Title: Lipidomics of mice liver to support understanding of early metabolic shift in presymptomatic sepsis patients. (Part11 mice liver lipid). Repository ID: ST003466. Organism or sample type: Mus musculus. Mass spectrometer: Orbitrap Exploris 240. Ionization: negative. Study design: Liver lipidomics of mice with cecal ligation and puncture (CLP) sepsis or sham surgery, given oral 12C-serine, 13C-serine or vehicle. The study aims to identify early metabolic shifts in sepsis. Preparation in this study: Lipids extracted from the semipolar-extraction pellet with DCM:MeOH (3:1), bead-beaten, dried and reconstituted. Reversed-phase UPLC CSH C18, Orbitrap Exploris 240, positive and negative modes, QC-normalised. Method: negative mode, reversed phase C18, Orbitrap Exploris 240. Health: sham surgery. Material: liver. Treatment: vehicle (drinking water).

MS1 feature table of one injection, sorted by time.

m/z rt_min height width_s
866.591 8.54 7.2e4 15
221.889 8.54 7.0e4 35
200.859 8.56 1.8e5 5
228.846 8.56 8.8e4 20
218.817 8.56 8.5e4 26
225.798 8.56 7.5e4 5
812.581 8.65 2.1e5 11
832.510 8.67 1.7e5 14
200.859 8.67 1.6e5 2
894.481 8.67 1.0e5 14
878.591 8.68 2.1e5 11
748.528 8.68 8.9e4 9
962.468 8.68 7.4e4 12
321.904 8.70 8.1e4 46
310.931 8.71 1.9e5 48
440.889 8.72 2.4e5 47
752.523 8.72 1.5e5 9
709.551 8.74 9.2e4 9
242.943 8.75 3.9e5 49
378.918 8.77 1.5e5 43
766.533 8.78 2.5e5 16
884.562 8.78 1.7e5 11
294.885 8.78 1.2e5 48
638.834 8.78 8.5e4 31
508.876 8.79 1.4e5 42
839.599 8.79 1.2e5 13
248.900 8.80 1.2e5 45
232.915 8.80 7.0e4 42
946.532 8.81 8.2e4 9
576.863 8.81 8.0e4 30
913.581 8.82 1.4e5 8
885.566 8.82 8.2e4 13
887.565 8.83 2.5e5 9
838.596 8.83 2.1e5 13
502.859 8.88 1.2e5 46
852.470 8.92 1.5e5 9
790.499 8.93 2.2e5 9
261.892 8.93 1.5e5 50
920.457 8.93 9.1e4 9
858.487 8.93 8.3e4 8
512.166 8.94 1.3e5 7
303.939 8.94 9.5e4 32
252.997 8.97 3.3e5 47
922.578 8.97 8.5e4 10
212.946 8.97 7.7e4 19
1085.128 8.98 2.9e5 9
1134.498 8.98 9.4e4 10
1274.482 8.98 9.1e4 12
495.244 8.98 7.7e4 17
222.985 8.98 7.6e4 16
1160.498 8.98 7.6e4 11
1144.525 8.99 3.3e5 11
998.525 8.99 2.0e5 10
1066.511 8.99 1.5e5 10
938.550 8.99 1.4e5 10
788.580 8.99 1.1e5 10
842.590 8.99 1.1e5 14
1092.509 8.99 1.1e5 9
257.955 8.99 8.9e4 18
775.596 9.00 3.2e5 10
203.087 9.00 1.7e5 12
871.564 9.00 1.6e5 10
1206.495 9.00 1.6e5 11
1014.505 9.00 9.6e4 11
1122.529 9.00 6.9e4 8
930.553 9.01 4.1e5 10
895.581 9.01 2.6e5 10
1082.555 9.01 1.8e5 10
1078.543 9.01 1.5e5 10
1004.538 9.01 1.4e5 12
1040.568 9.01 1.3e5 9
1065.524 9.01 7.5e4 11
1061.562 9.01 7.3e4 10
1162.501 9.01 6.9e4 12
936.550 9.02 3.4e5 10
727.108 9.02 3.2e5 8
963.561 9.02 2.0e5 10
1138.508 9.02 2.0e5 12
491.359 9.02 1.9e5 12
992.571 9.02 1.8e5 10
908.209 9.02 1.6e5 7
1021.198 9.02 1.3e5 10
1031.548 9.02 1.3e5 10
1212.514 9.02 1.0e5 10
203.074 9.02 9.0e4 11
1020.519 9.02 8.6e4 12
203.082 9.02 8.1e4 12
1108.553 9.02 7.6e4 11
1136.497 9.02 7.3e4 12
225.002 9.02 7.1e4 18
543.224 9.02 7.1e4 19
1068.509 9.02 6.8e4 12
1027.161 9.03 1.9e5 7
907.207 9.03 1.7e5 8
1025.157 9.03 1.6e5 8
909.205 9.03 1.5e5 8
1012.572 9.03 1.3e5 10
1207.500 9.03 9.7e4 11
944.185 9.03 8.9e4 10
201.071 9.03 7.7e4 15
1069.516 9.04 1.1e5 11
1024.522 9.04 9.1e4 11
1093.519 9.04 8.9e4 10
1082.489 9.04 7.6e4 12
1030.539 9.05 1.7e5 11
1060.560 9.05 1.0e5 11
1005.540 9.05 9.2e4 9
313.078 9.05 8.0e4 10
1161.504 9.05 7.8e4 10
1077.540 9.06 3.9e5 11
962.552 9.06 2.3e5 10
790.539 9.06 2.3e5 9
945.184 9.06 1.1e5 10
943.185 9.06 9.0e4 10
953.123 9.06 8.4e4 9
820.511 9.07 1.5e5 9
882.479 9.09 1.0e5 9
258.952 9.09 9.7e4 15
834.525 9.09 7.8e4 9
207.837 9.11 4.2e5 16
205.840 9.11 3.9e5 19
217.866 9.11 3.6e5 3
231.932 9.11 2.8e5 12
229.920 9.11 2.4e5 5
231.917 9.11 2.1e5 3
229.874 9.11 1.8e5 8
227.894 9.11 1.8e5 3
241.946 9.11 1.4e5 3
212.911 9.11 1.4e5 3
209.834 9.11 1.3e5 8
271.921 9.11 1.3e5 4
239.903 9.11 1.1e5 5
307.937 9.11 1.1e5 3
219.892 9.11 8.6e4 5
299.919 9.11 7.5e4 9
252.927 9.11 7.4e4 3
361.890 9.11 7.2e4 4
904.606 9.12 3.9e5 11
494.106 9.12 8.6e4 21
1044.493 9.12 6.8e4 12
908.517 9.13 2.1e5 11
836.520 9.13 7.8e4 11
816.517 9.13 7.0e4 13
976.505 9.14 1.5e5 10
914.535 9.14 1.2e5 10
846.547 9.15 4.4e5 11
838.559 9.16 1.3e5 9
830.523 9.16 8.4e4 10
570.847 9.24 1.2e5 19
321.904 9.24 7.9e4 24
255.822 9.26 1.3e5 17
257.819 9.26 1.2e5 19
226.966 9.26 7.8e4 34
854.591 9.34 4.2e5 11
790.539 9.34 3.2e5 9
774.543 9.34 7.0e4 11
204.974 9.37 2.9e5 54
254.957 9.38 1.8e5 58
300.004 9.38 6.8e4 19
698.513 9.39 1.7e5 10
460.104 9.39 7.5e4 18
875.571 9.39 7.2e4 15
740.523 9.41 1.3e5 9
1024.511 9.41 1.0e5 12
825.472 9.41 9.1e4 11
858.538 9.41 8.5e4 13
1122.450 9.41 6.9e4 15
342.051 9.41 6.9e4 87
260.932 9.41 6.8e4 20
1008.474 9.42 1.1e5 13
951.518 9.42 8.7e4 12
947.508 9.42 7.7e4 16
932.521 9.42 6.9e4 13
235.926 9.43 3.7e5 3
225.897 9.43 2.8e5 3
930.520 9.43 1.5e5 14
843.592 9.43 7.4e4 11
250.980 9.43 7.2e4 6
227.894 9.43 7.1e4 9
821.565 9.44 3.1e5 13
1064.491 9.44 2.7e5 12
857.541 9.44 2.1e5 12
1071.512 9.44 2.0e5 13
1085.127 9.44 1.6e5 8
1138.498 9.44 1.5e5 14
1018.494 9.44 1.4e5 12
925.512 9.44 1.3e5 13
1200.467 9.44 1.2e5 14
993.498 9.44 1.1e5 13
920.557 9.44 7.5e4 10
987.546 9.44 7.3e4 13
1268.453 9.44 6.9e4 16
888.536 9.45 2.8e5 11
863.536 9.45 1.7e5 14
966.549 9.45 1.4e5 12
1060.482 9.45 1.1e5 17
535.288 9.45 7.8e4 91
1194.449 9.45 7.0e4 12
980.135 9.46 3.4e5 4
239.949 9.46 2.9e5 5
1008.121 9.46 2.3e5 3
1009.546 9.46 2.3e5 12
1007.125 9.46 2.2e5 4
1006.124 9.46 2.1e5 3
972.106 9.46 2.1e5 10
970.108 9.46 1.7e5 9
983.135 9.46 1.7e5 6
990.165 9.46 1.6e5 4
995.500 9.46 1.5e5 11
205.988 9.46 1.3e5 5
1112.429 9.46 1.2e5 5
946.503 9.46 1.0e5 13
1063.487 9.46 1.0e5 11
991.509 9.46 9.7e4 9
307.937 9.46 8.9e4 7
1076.461 9.46 7.4e4 14
247.984 9.46 7.1e4 4
856.538 9.47 4.3e5 13
795.550 9.47 3.9e5 12
874.569 9.47 3.6e5 12
728.523 9.47 3.5e5 10
918.555 9.47 2.1e5 12
924.511 9.47 2.1e5 14
940.490 9.47 1.4e5 13
842.590 9.47 1.3e5 11
211.949 9.47 9.2e4 22
931.524 9.47 9.0e4 14
1139.501 9.47 8.9e4 14
1009.478 9.47 7.8e4 14
998.510 9.47 7.7e4 11
203.978 9.47 6.8e4 45
862.533 9.48 3.7e5 13
1070.508 9.48 3.7e5 13
941.553 9.48 3.6e5 13
1132.479 9.48 2.0e5 14
956.523 9.48 1.9e5 13
965.210 9.48 1.7e5 9
864.534 9.48 1.7e5 12
1004.527 9.48 1.4e5 13
933.215 9.48 1.4e5 9
1086.482 9.48 1.1e5 13
935.215 9.48 9.7e4 9
950.508 9.48 8.9e4 10
1154.469 9.48 8.5e4 13
1034.537 9.48 8.0e4 12
875.144 9.48 7.3e4 12
727.108 9.49 3.0e5 10
908.208 9.49 2.0e5 9
973.106 9.49 1.5e5 9
1019.504 9.49 1.2e5 11
907.207 9.50 2.1e5 13
909.206 9.50 1.9e5 12
1066.497 9.50 7.3e4 16
1021.199 9.52 2.4e5 10
945.182 9.52 2.2e5 9
730.106 9.52 1.0e5 11
934.217 9.52 1.0e5 9
923.149 9.52 8.0e4 14
921.150 9.53 9.4e4 15
977.170 9.54 1.4e5 9
970.202 9.54 8.8e4 9
576.863 9.54 8.2e4 9
750.543 9.54 7.7e4 11
943.183 9.55 1.9e5 11
313.054 9.56 9.3e4 91
922.150 9.56 8.1e4 12
913.582 9.58 1.8e5 7
1006.123 9.58 1.8e5 3
274.960 9.58 9.9e4 12
313.968 9.58 9.5e4 6
303.939 9.58 9.0e4 3
209.834 9.58 8.9e4 5
996.096 9.58 8.0e4 5
205.840 9.59 2.8e5 3
215.868 9.59 2.7e5 3
661.369 9.59 2.5e5 10
207.837 9.59 2.4e5 6
229.921 9.59 2.0e5 3
212.911 9.59 1.3e5 5
788.544 9.59 1.3e5 10
420.841 9.59 9.2e4 5
305.936 9.59 7.0e4 5
365.884 9.59 6.9e4 9
608.507 9.62 9.7e4 10
595.488 9.64 2.2e5 8
492.361 9.64 1.0e5 14
938.553 9.65 2.6e5 13
766.538 9.65 2.1e5 10
1182.494 9.65 1.5e5 16
696.487 9.65 8.6e4 9
225.897 9.66 4.0e5 3
536.504 9.66 1.5e5 6
1026.162 9.66 1.0e5 8
970.574 9.66 7.7e4 14
1000.523 9.67 8.5e4 12
845.566 9.68 3.6e5 14
1053.539 9.68 3.4e5 15
991.569 9.68 2.7e5 16
652.505 9.68 2.2e5 8
974.524 9.68 2.0e5 14
854.483 9.68 2.0e5 11
1016.567 9.68 1.3e5 15
925.587 9.68 1.2e5 10
621.521 9.68 1.1e5 8
1068.511 9.68 1.1e5 17
928.524 9.68 1.1e5 12
980.537 9.68 9.6e4 17
585.519 9.68 8.1e4 8
491.359 9.69 3.0e5 14
968.571 9.69 2.4e5 12
1328.048 9.69 9.1e4 5
1089.126 9.69 8.0e4 10
231.932 9.70 4.6e5 3
205.988 9.70 4.1e5 4
241.947 9.70 4.0e5 3
512.166 9.70 2.6e5 3
227.895 9.70 2.4e5 6
1041.523 9.70 2.2e5 3
522.195 9.70 2.0e5 3
231.917 9.70 1.8e5 6
977.470 9.70 1.7e5 4
239.903 9.70 1.6e5 5
1045.518 9.70 1.6e5 7
935.465 9.70 1.6e5 3
271.921 9.70 1.4e5 10
281.950 9.70 1.1e5 7
1113.506 9.70 1.1e5 10
1049.454 9.70 1.1e5 7
231.871 9.70 7.1e4 16
1059.566 9.71 2.1e5 9
978.459 9.71 9.6e4 16
1028.161 9.71 7.8e4 15
853.535 9.71 7.4e4 11
988.484 9.72 4.4e5 15
846.562 9.72 3.5e5 13
1085.128 9.72 2.4e5 9
874.500 9.72 2.0e5 12
969.575 9.72 1.9e5 10
904.520 9.72 1.8e5 14
1121.527 9.72 1.6e5 15
994.502 9.72 1.2e5 15
1015.089 9.72 1.2e5 7
1013.089 9.72 1.1e5 7
1058.487 9.72 1.0e5 18
925.523 9.72 1.0e5 8
911.484 9.72 9.7e4 14
855.702 9.72 9.4e4 9
1034.478 9.72 8.4e4 14
449.312 9.72 8.2e4 13
1188.511 9.72 8.2e4 18
989.574 9.72 8.0e4 10
867.568 9.72 7.1e4 9
926.514 9.73 4.2e5 14
906.555 9.73 3.7e5 14
871.581 9.73 2.9e5 14
952.513 9.73 2.5e5 11
848.497 9.73 2.3e5 12
1114.506 9.73 2.2e5 15
1056.472 9.73 1.5e5 17
201.071 9.73 1.2e5 12
992.572 9.73 1.1e5 16
1084.554 9.73 1.0e5 5
1036.559 9.73 9.5e4 15
938.473 9.73 8.2e4 11
1001.532 9.73 8.0e4 12
593.122 9.73 7.9e4 10
313.078 9.73 7.2e4 18
888.505 9.74 2.7e5 12
1050.455 9.74 2.0e5 12
913.553 9.74 1.3e5 14
972.508 9.74 1.1e5 14
975.528 9.74 1.0e5 15
461.115 9.74 9.7e4 5
833.600 9.74 9.3e4 10
1020.502 9.74 8.6e4 12
981.539 9.74 7.8e4 12
1004.458 9.74 7.4e4 11
291.200 9.74 6.8e4 12
989.487 9.76 2.6e5 14
203.087 9.76 2.4e5 16
910.484 9.76 1.8e5 14
914.550 9.76 1.3e5 13
1054.542 9.76 1.2e5 15
203.074 9.76 1.2e5 14
1042.510 9.77 1.4e5 16
1006.539 9.77 1.4e5 16
1118.443 9.77 1.2e5 9
893.156 9.77 1.1e5 14
465.247 9.77 1.1e5 41
942.486 9.77 1.1e5 13
916.485 9.77 9.4e4 15
996.517 9.77 9.3e4 17
1136.498 9.77 8.0e4 16
832.598 9.78 3.9e5 13
1120.523 9.78 2.1e5 17
1110.498 9.78 8.2e4 16
1124.459 9.78 7.9e4 15
912.549 9.79 2.7e5 14
1058.554 9.79 1.3e5 17
820.562 9.79 9.8e4 12
